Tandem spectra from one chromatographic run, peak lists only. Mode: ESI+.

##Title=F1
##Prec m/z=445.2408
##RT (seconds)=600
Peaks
MZ=445.2421|INT=100
MZ=443.3326|INT=13
MZ=443.2898|INT=7
MZ=292.8138|INT=6
MZ=400.2415|INT=5
MZ=399.2357|INT=3
MZ=165.9108|INT=3
MZ=162.9715|INT=3
MZ=318.2430|INT=3
MZ=163.0742|INT=3

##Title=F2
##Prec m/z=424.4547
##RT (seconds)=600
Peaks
MZ=424.4530|INT=100
MZ=277.2249|INT=9
MZ=187.1107|INT=7
MZ=326.3429|INT=6
MZ=116.1091|INT=6
MZ=354.9652|INT=6
MZ=172.1714|INT=5
MZ=226.9480|INT=5
MZ=323.1059|INT=5
MZ=407.3656|INT=5

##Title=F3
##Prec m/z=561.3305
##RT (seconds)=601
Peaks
MZ=561.3287|INT=100
MZ=559.3816|INT=94
MZ=559.5175|INT=20
MZ=515.3251|INT=13
MZ=124.0852|INT=11
MZ=457.2757|INT=9
MZ=559.3109|INT=8
MZ=264.2668|INT=8
MZ=532.8535|INT=8
MZ=546.5093|INT=7

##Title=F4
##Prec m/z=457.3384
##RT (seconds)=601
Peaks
MZ=457.3416|INT=100
MZ=411.2766|INT=10
MZ=455.3334|INT=10
MZ=302.2791|INT=9
MZ=90.9818|INT=8
MZ=119.0854|INT=7
MZ=396.9637|INT=6
MZ=455.1982|INT=6
MZ=411.2045|INT=6
MZ=415.0119|INT=5

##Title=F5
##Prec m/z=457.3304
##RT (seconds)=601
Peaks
MZ=455.3773|INT=100
MZ=340.9568|INT=63
MZ=455.2867|INT=63
MZ=281.1400|INT=61
MZ=275.2001|INT=60
MZ=394.1551|INT=58
MZ=120.9662|INT=54
MZ=175.0328|INT=50
MZ=372.9664|INT=48
MZ=373.0165|INT=44

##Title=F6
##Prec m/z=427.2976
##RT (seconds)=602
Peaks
MZ=427.3036|INT=100
MZ=168.0634|INT=7
MZ=425.2924|INT=6
MZ=165.0895|INT=6
MZ=298.7218|INT=6
MZ=162.9173|INT=6
MZ=198.0886|INT=5
MZ=425.4901|INT=5
MZ=205.0456|INT=5
MZ=425.4621|INT=5

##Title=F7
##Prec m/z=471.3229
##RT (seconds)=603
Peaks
MZ=471.3296|INT=100
MZ=468.5363|INT=8
MZ=401.0084|INT=6
MZ=154.0849|INT=5
MZ=391.1162|INT=5
MZ=90.9724|INT=4
MZ=245.0174|INT=4
MZ=455.3015|INT=4
MZ=450.3448|INT=4
MZ=305.9836|INT=4

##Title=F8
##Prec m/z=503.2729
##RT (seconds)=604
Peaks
MZ=503.2800|INT=100
MZ=501.3744|INT=20
MZ=457.2762|INT=10
MZ=118.0677|INT=9
MZ=501.2942|INT=7
MZ=220.1722|INT=7
MZ=501.2282|INT=7
MZ=313.1330|INT=7
MZ=319.1310|INT=6
MZ=404.1843|INT=6

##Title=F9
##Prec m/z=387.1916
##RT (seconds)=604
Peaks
MZ=387.1971|INT=100
MZ=385.2585|INT=55
MZ=341.1950|INT=15
MZ=385.2094|INT=8
MZ=321.2494|INT=7
MZ=271.1559|INT=7
MZ=371.2263|INT=7
MZ=283.1534|INT=7
MZ=265.1622|INT=6
MZ=121.0709|INT=6

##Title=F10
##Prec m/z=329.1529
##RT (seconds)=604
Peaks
MZ=329.1562|INT=100
MZ=158.9606|INT=17
MZ=283.1565|INT=15
MZ=295.2316|INT=12
MZ=123.1289|INT=11
MZ=197.1521|INT=10
MZ=87.0453|INT=9
MZ=289.3545|INT=9
MZ=327.1771|INT=8
MZ=90.9780|INT=8

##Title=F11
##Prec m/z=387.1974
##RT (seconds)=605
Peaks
MZ=387.1990|INT=100
MZ=385.2553|INT=29
MZ=341.1955|INT=18
MZ=385.2162|INT=15
MZ=177.1145|INT=8
MZ=385.3871|INT=7
MZ=273.2205|INT=6
MZ=91.0554|INT=5
MZ=385.1544|INT=5
MZ=200.1057|INT=5

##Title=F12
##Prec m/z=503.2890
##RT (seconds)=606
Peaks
MZ=503.2841|INT=100
MZ=399.2328|INT=10
MZ=457.2767|INT=9
MZ=501.3453|INT=8
MZ=501.3003|INT=6
MZ=462.9678|INT=3
MZ=270.1212|INT=3
MZ=484.3410|INT=3
MZ=122.0886|INT=3
MZ=454.8987|INT=3

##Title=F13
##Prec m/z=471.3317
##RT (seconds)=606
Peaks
MZ=471.3283|INT=100
MZ=469.3531|INT=10
MZ=230.2452|INT=9
MZ=468.4825|INT=9
MZ=469.5471|INT=8
MZ=440.9595|INT=7
MZ=424.3297|INT=6
MZ=468.4170|INT=6
MZ=85.0997|INT=6
MZ=469.4754|INT=5

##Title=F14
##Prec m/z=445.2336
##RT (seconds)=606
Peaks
MZ=443.2965|INT=100
MZ=399.2368|INT=76
MZ=443.3319|INT=76
MZ=250.1831|INT=32
MZ=256.9788|INT=31
MZ=334.2836|INT=28
MZ=146.8801|INT=25
MZ=341.1880|INT=25
MZ=177.0537|INT=24
MZ=417.2409|INT=24

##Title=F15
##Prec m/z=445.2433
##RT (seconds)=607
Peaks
MZ=443.2974|INT=100
MZ=443.3530|INT=90
MZ=443.3282|INT=70
MZ=399.2276|INT=60
MZ=107.9638|INT=38
MZ=355.2228|INT=30
MZ=342.1928|INT=30
MZ=311.0469|INT=26
MZ=341.2032|INT=25
MZ=351.2138|INT=25

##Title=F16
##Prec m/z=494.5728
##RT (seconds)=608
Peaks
MZ=494.5664|INT=100
MZ=98.9825|INT=11
MZ=492.5333|INT=4
MZ=491.3445|INT=3
MZ=116.9919|INT=2
MZ=376.2502|INT=2
MZ=454.3335|INT=2
MZ=480.3556|INT=2
MZ=96.9162|INT=2
MZ=433.0435|INT=2

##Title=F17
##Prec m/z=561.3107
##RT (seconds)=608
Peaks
MZ=559.3801|INT=100
MZ=559.5132|INT=39
MZ=282.2780|INT=14
MZ=515.3101|INT=11
MZ=212.2080|INT=9
MZ=124.0778|INT=8
MZ=458.0428|INT=8
MZ=125.0934|INT=7
MZ=516.3171|INT=7
MZ=559.2635|INT=7

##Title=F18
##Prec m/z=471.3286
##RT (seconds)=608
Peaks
MZ=471.3291|INT=100
MZ=463.0522|INT=7
MZ=468.4283|INT=6
MZ=79.0544|INT=6
MZ=468.5390|INT=5
MZ=85.0291|INT=5
MZ=468.2597|INT=5
MZ=255.0550|INT=5
MZ=313.1868|INT=5
MZ=469.3244|INT=4

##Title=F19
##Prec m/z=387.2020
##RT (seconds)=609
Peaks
MZ=387.1987|INT=100
MZ=385.2556|INT=19
MZ=385.2928|INT=14
MZ=341.1930|INT=8
MZ=198.0846|INT=4
MZ=319.0019|INT=4
MZ=119.0888|INT=4
MZ=77.0059|INT=3
MZ=265.2214|INT=3
MZ=372.2438|INT=3

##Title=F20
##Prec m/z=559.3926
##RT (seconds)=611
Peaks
MZ=87.0436|INT=100
MZ=261.1714|INT=60
MZ=557.3599|INT=57
MZ=516.3187|INT=53
MZ=457.2775|INT=47
MZ=556.3616|INT=45
MZ=300.2756|INT=36
MZ=518.9423|INT=34
MZ=399.2677|INT=32
MZ=494.0105|INT=32

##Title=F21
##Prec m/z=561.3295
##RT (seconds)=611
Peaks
MZ=561.3239|INT=100
MZ=559.3837|INT=66
MZ=559.5193|INT=21
MZ=515.3154|INT=10
MZ=310.3136|INT=7
MZ=559.5927|INT=5
MZ=558.4556|INT=5
MZ=535.5579|INT=5
MZ=368.3113|INT=4
MZ=311.1765|INT=4

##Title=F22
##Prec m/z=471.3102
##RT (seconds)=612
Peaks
MZ=428.2852|INT=100
MZ=318.7985|INT=69
MZ=468.4273|INT=62
MZ=87.0533|INT=60
MZ=231.2135|INT=60
MZ=171.1338|INT=51
MZ=405.9319|INT=51
MZ=425.9612|INT=44
MZ=281.0991|INT=42
MZ=406.2238|INT=42

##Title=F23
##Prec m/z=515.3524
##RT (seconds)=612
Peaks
MZ=515.3553|INT=100
MZ=512.5020|INT=7
MZ=84.0428|INT=6
MZ=415.7608|INT=5
MZ=254.1597|INT=4
MZ=318.7987|INT=4
MZ=486.0724|INT=4
MZ=412.2693|INT=4
MZ=428.2717|INT=3
MZ=189.1033|INT=3

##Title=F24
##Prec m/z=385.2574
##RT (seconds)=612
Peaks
MZ=383.2753|INT=100
MZ=385.2558|INT=96
MZ=339.3413|INT=24
MZ=341.2060|INT=20
MZ=338.3525|INT=18
MZ=338.3372|INT=16
MZ=383.1894|INT=15
MZ=340.2225|INT=15
MZ=282.1126|INT=12
MZ=263.1622|INT=11

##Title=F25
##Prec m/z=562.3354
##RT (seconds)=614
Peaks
MZ=559.3774|INT=100
MZ=560.3892|INT=90
MZ=562.3289|INT=64
MZ=560.5250|INT=23
MZ=559.5208|INT=13
MZ=310.3081|INT=10
MZ=436.1270|INT=9
MZ=282.2745|INT=9
MZ=548.5717|INT=9
MZ=515.3135|INT=8

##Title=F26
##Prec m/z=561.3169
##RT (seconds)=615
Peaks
MZ=561.3228|INT=100
MZ=559.3829|INT=70
MZ=515.3157|INT=16
MZ=559.5145|INT=15
MZ=559.4672|INT=14
MZ=516.3283|INT=10
MZ=310.3107|INT=9
MZ=477.0038|INT=7
MZ=178.0856|INT=6
MZ=125.0811|INT=5

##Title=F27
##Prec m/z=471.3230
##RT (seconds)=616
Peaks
MZ=471.3268|INT=100
MZ=468.4191|INT=9
MZ=468.5380|INT=6
MZ=469.3815|INT=6
MZ=469.4865|INT=5
MZ=405.1797|INT=5
MZ=425.2992|INT=5
MZ=168.0325|INT=4
MZ=239.1448|INT=4
MZ=469.2075|INT=4

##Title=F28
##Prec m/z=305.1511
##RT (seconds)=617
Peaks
MZ=117.0930|INT=100
MZ=303.2493|INT=55

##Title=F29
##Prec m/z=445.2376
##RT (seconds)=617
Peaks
MZ=445.2400|INT=100
MZ=443.2975|INT=18
MZ=443.3313|INT=13
MZ=115.9617|INT=4
MZ=353.1772|INT=4
MZ=414.2902|INT=4
MZ=130.0851|INT=4
MZ=378.8570|INT=4
MZ=400.2180|INT=3
MZ=443.2078|INT=3

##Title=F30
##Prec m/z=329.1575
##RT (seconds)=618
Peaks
MZ=329.1568|INT=100
MZ=165.1586|INT=8
MZ=90.9742|INT=7
MZ=271.9164|INT=7
MZ=245.8801|INT=6
MZ=169.0007|INT=6
MZ=236.9133|INT=5
MZ=327.3838|INT=5
MZ=251.9067|INT=5
MZ=292.2948|INT=5

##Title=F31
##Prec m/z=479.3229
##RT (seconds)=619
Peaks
MZ=479.3232|INT=100
MZ=98.9832|INT=12
MZ=311.1380|INT=8
MZ=331.1671|INT=7
MZ=401.3849|INT=6
MZ=85.0595|INT=5
MZ=95.0848|INT=5
MZ=268.2375|INT=5
MZ=435.3623|INT=5
MZ=157.0180|INT=5

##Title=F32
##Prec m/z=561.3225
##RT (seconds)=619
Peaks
MZ=561.3276|INT=100
MZ=559.3790|INT=92
MZ=559.5186|INT=22
MZ=515.3234|INT=9
MZ=429.3969|INT=4
MZ=552.5898|INT=4
MZ=330.8084|INT=4
MZ=479.3210|INT=4
MZ=558.0955|INT=4
MZ=559.2578|INT=4

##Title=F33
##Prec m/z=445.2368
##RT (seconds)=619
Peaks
MZ=445.2375|INT=100
MZ=443.2925|INT=29
MZ=399.2370|INT=12
MZ=353.1881|INT=10
MZ=399.1999|INT=9
MZ=341.1886|INT=6
MZ=353.2362|INT=4
MZ=290.0902|INT=4
MZ=228.1682|INT=4
MZ=362.0850|INT=3

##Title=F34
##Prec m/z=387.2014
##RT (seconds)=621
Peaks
MZ=387.1987|INT=100
MZ=385.2549|INT=26
MZ=341.1917|INT=14
MZ=131.0828|INT=5
MZ=203.0421|INT=4
MZ=283.1393|INT=3
MZ=385.3443|INT=3
MZ=178.0813|INT=3
MZ=205.1997|INT=3
MZ=198.0867|INT=2

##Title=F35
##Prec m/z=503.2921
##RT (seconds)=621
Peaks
MZ=503.2872|INT=100
MZ=458.2765|INT=11
MZ=501.3875|INT=6
MZ=117.9507|INT=5
MZ=156.0776|INT=5
MZ=457.2454|INT=5
MZ=501.3107|INT=5
MZ=89.0475|INT=4
MZ=399.2463|INT=4
MZ=425.2137|INT=4

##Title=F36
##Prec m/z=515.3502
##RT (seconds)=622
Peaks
MZ=515.3566|INT=100
MZ=283.2616|INT=5
MZ=412.2882|INT=4
MZ=84.0447|INT=4
MZ=171.1329|INT=4
MZ=164.9155|INT=4
MZ=309.1391|INT=4
MZ=475.0108|INT=4
MZ=211.0585|INT=3
MZ=513.0830|INT=3

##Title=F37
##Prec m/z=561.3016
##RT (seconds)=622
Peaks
MZ=559.3795|INT=100
MZ=559.5148|INT=44
MZ=515.3177|INT=25
MZ=457.2833|INT=13
MZ=282.2793|INT=7
MZ=236.9724|INT=6
MZ=502.3980|INT=6
MZ=210.1139|INT=5
MZ=278.2630|INT=5
MZ=333.6706|INT=5

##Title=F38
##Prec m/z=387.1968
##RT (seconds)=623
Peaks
MZ=387.1993|INT=100
MZ=385.2863|INT=16
MZ=341.1946|INT=15
MZ=385.2518|INT=9
MZ=341.1378|INT=6
MZ=371.2315|INT=5
MZ=251.0068|INT=4
MZ=80.9483|INT=4
MZ=145.0700|INT=4
MZ=169.0554|INT=4

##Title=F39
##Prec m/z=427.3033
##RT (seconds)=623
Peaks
MZ=427.3047|INT=100
MZ=424.4503|INT=6
MZ=424.9200|INT=5
MZ=385.7610|INT=5
MZ=251.1257|INT=4
MZ=425.2900|INT=4
MZ=391.3406|INT=4
MZ=425.3410|INT=4
MZ=101.0738|INT=4
MZ=318.1531|INT=4

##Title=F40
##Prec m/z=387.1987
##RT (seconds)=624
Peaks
MZ=387.1962|INT=100
MZ=385.2562|INT=49
MZ=341.2025|INT=18
MZ=211.0127|INT=8
MZ=193.0221|INT=7
MZ=168.9680|INT=6
MZ=133.0839|INT=5
MZ=289.3389|INT=5
MZ=184.9729|INT=5
MZ=341.1658|INT=4

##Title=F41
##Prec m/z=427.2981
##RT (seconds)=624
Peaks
MZ=427.3044|INT=100
MZ=250.2274|INT=9
MZ=379.9732|INT=7
MZ=395.2801|INT=7
MZ=84.0818|INT=6
MZ=180.0015|INT=5
MZ=417.2983|INT=5
MZ=90.9709|INT=5
MZ=273.0368|INT=5

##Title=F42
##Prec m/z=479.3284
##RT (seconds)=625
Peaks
MZ=479.3250|INT=100
MZ=311.1370|INT=23
MZ=124.9358|INT=15
MZ=475.8160|INT=10
MZ=123.0425|INT=10
MZ=437.1299|INT=9
MZ=213.0356|INT=7
MZ=414.9640|INT=7
MZ=330.1566|INT=7
MZ=470.5262|INT=7

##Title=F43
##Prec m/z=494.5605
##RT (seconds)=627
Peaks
MZ=279.8272|INT=100
MZ=491.5402|INT=94
MZ=87.0428|INT=88
MZ=96.0878|INT=88
MZ=98.9824|INT=85
MZ=358.8519|INT=85
MZ=281.8148|INT=82
MZ=90.9739|INT=76
MZ=242.2866|INT=76
MZ=195.1015|INT=73

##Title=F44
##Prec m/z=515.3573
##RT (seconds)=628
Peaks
MZ=515.3556|INT=100
MZ=239.1505|INT=5
MZ=513.3013|INT=4
MZ=256.2697|INT=4
MZ=447.9654|INT=4
MZ=399.7862|INT=4
MZ=512.5122|INT=4
MZ=459.8003|INT=4
MZ=469.3247|INT=3
MZ=157.9234|INT=3

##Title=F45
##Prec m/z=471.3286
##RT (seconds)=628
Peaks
MZ=471.3313|INT=100
MZ=469.2254|INT=8
MZ=469.4364|INT=6
MZ=115.0717|INT=5
MZ=266.1808|INT=5
MZ=285.0516|INT=5
MZ=451.0089|INT=5
MZ=142.1196|INT=5
MZ=468.2644|INT=5
MZ=469.3835|INT=5

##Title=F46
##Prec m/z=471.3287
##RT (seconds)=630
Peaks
MZ=471.3286|INT=100
MZ=290.9373|INT=6
MZ=421.7918|INT=4
MZ=199.0227|INT=4
MZ=438.8114|INT=4
MZ=468.4266|INT=4
MZ=441.8293|INT=4
MZ=450.8035|INT=3
MZ=229.2187|INT=3
MZ=400.9641|INT=3

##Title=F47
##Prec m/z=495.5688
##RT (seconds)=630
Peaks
MZ=495.5674|INT=100
MZ=493.2314|INT=24
MZ=457.3385|INT=10
MZ=98.9859|INT=10
MZ=492.5538|INT=9
MZ=489.7997|INT=9
MZ=460.8087|INT=8
MZ=493.2998|INT=8
MZ=85.1022|INT=7
MZ=177.1651|INT=6

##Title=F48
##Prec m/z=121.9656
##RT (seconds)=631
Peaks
MZ=121.9661|INT=100
MZ=122.0963|INT=26

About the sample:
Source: Homo sapiens
MS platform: maXis
Study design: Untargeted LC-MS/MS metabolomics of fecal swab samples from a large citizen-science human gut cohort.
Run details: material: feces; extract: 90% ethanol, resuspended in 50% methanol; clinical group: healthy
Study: AmericanGut3K dataset
